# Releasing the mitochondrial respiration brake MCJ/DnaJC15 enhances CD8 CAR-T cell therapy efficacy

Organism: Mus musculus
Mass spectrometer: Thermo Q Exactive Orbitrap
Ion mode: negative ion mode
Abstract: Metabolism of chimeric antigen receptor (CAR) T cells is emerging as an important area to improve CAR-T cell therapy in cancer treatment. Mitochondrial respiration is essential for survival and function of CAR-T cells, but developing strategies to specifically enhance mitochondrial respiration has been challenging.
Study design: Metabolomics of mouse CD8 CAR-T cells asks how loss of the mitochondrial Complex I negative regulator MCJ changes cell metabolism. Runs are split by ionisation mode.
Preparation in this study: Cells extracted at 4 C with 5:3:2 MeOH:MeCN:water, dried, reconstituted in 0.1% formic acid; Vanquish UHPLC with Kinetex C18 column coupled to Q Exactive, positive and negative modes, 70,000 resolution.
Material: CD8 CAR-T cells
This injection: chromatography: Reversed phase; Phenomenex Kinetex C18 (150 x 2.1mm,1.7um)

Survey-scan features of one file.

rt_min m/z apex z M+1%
1.77 475.182 5.8e4 - -
1.77 327.109 5.8e4 - -
1.78 71.014 5.2e5 - -
1.78 199.098 5.1e5 1 16
1.78 371.059 5.0e5 - -
1.78 182.010 4.1e5 - -
1.78 178.067 3.5e5 - -
1.78 187.007 1.6e5 - -
1.78 366.133 1.3e5 - -
1.78 171.048 8.8e4 - -
1.78 375.031 8.5e4 - -
1.78 160.106 7.2e4 - -
1.78 403.161 7.2e4 - -
1.78 317.115 7.0e4 - -
1.78 113.097 6.1e4 - -
1.78 415.161 6.1e4 - -
1.78 251.092 5.7e4 - -
1.78 256.236 5.6e4 - -
1.78 311.068 5.5e4 - -
1.78 185.075 3.9e5 2 15
1.78 401.079 2.7e5 - -
1.78 433.017 1.3e5 - -
1.78 357.141 1.2e5 - -
1.78 325.129 9.7e4 - -
1.78 385.151 8.0e4 - -
1.78 480.127 7.8e4 - -
1.78 462.154 6.8e4 - -
1.78 375.130 5.8e4 - -
1.79 127.040 3.2e5 - -
1.79 197.155 2.6e5 - -
1.79 368.148 2.5e5 1 38
1.79 143.108 1.7e5 - -
1.79 203.092 1.5e5 - -
1.79 296.045 1.5e5 - -
1.79 371.157 1.5e5 - -
1.79 453.064 1.1e5 - -
1.79 74.007 9.4e4 - -
1.79 461.203 7.9e4 - -
1.79 464.169 7.6e4 - -
1.79 66.010 7.3e4 - -
1.79 418.069 7.3e4 - -
1.79 415.094 7.1e4 - -
1.79 450.153 6.7e4 - -
1.79 459.187 6.6e4 - -
1.79 421.037 5.9e4 - -
1.79 215.092 5.2e5 - -
1.79 125.097 2.2e5 - -
1.79 483.170 2.1e5 - -
1.79 197.082 2.1e5 - -
1.79 200.129 1.7e5 - -
1.79 475.219 1.0e5 - -
1.79 383.171 9.8e4 - -
1.79 443.193 7.8e4 - -
1.79 207.066 7.3e4 - -
1.79 307.119 7.3e4 - -
1.79 302.133 7.3e4 - -
1.79 217.145 7.0e4 - -
1.79 323.114 6.5e4 - -
1.79 491.250 5.7e4 - -
1.79 489.198 5.4e4 - -
1.79 255.124 4.2e5 - -
1.79 341.161 3.4e5 1 20
1.79 295.123 1.9e5 - -
1.79 445.208 1.9e5 - -
1.79 235.065 1.8e5 - -
1.79 135.045 1.7e5 - -
1.79 573.177 1.6e5 - -
1.79 231.087 1.5e5 - -
1.79 199.090 1.3e5 - -
1.79 193.090 8.0e4 - -
1.79 457.208 7.7e4 - -
1.79 83.050 7.4e4 - -
1.79 337.166 7.4e4 - -
1.79 456.201 7.2e4 - -
1.79 323.150 7.1e4 - -
1.79 357.239 6.3e4 - -
1.79 436.174 6.3e4 - -
1.79 218.111 5.8e4 - -
1.80 201.077 4.4e5 - -
1.80 231.124 4.0e5 - -
1.80 389.182 3.2e5 1 22
1.80 514.285 2.9e5 1 37
1.80 234.064 2.1e5 - -
1.80 263.114 1.7e5 - -
1.80 236.096 1.3e5 - -
1.80 297.147 1.0e5 - -
1.80 351.145 1.0e5 - -
1.80 218.986 9.6e4 - -
1.80 226.117 9.0e4 - -
1.80 205.145 8.9e4 - -
1.80 277.108 8.6e4 - -
1.80 263.150 8.3e4 - -
1.80 323.091 8.3e4 - -
1.80 533.261 5.9e4 - -
1.80 129.129 3.4e5 - -
1.80 135.045 3.2e5 - -
1.80 269.139 3.2e5 - -
1.80 247.072 2.0e5 - -
1.80 464.302 1.8e5 - -
1.80 101.061 1.6e5 - -
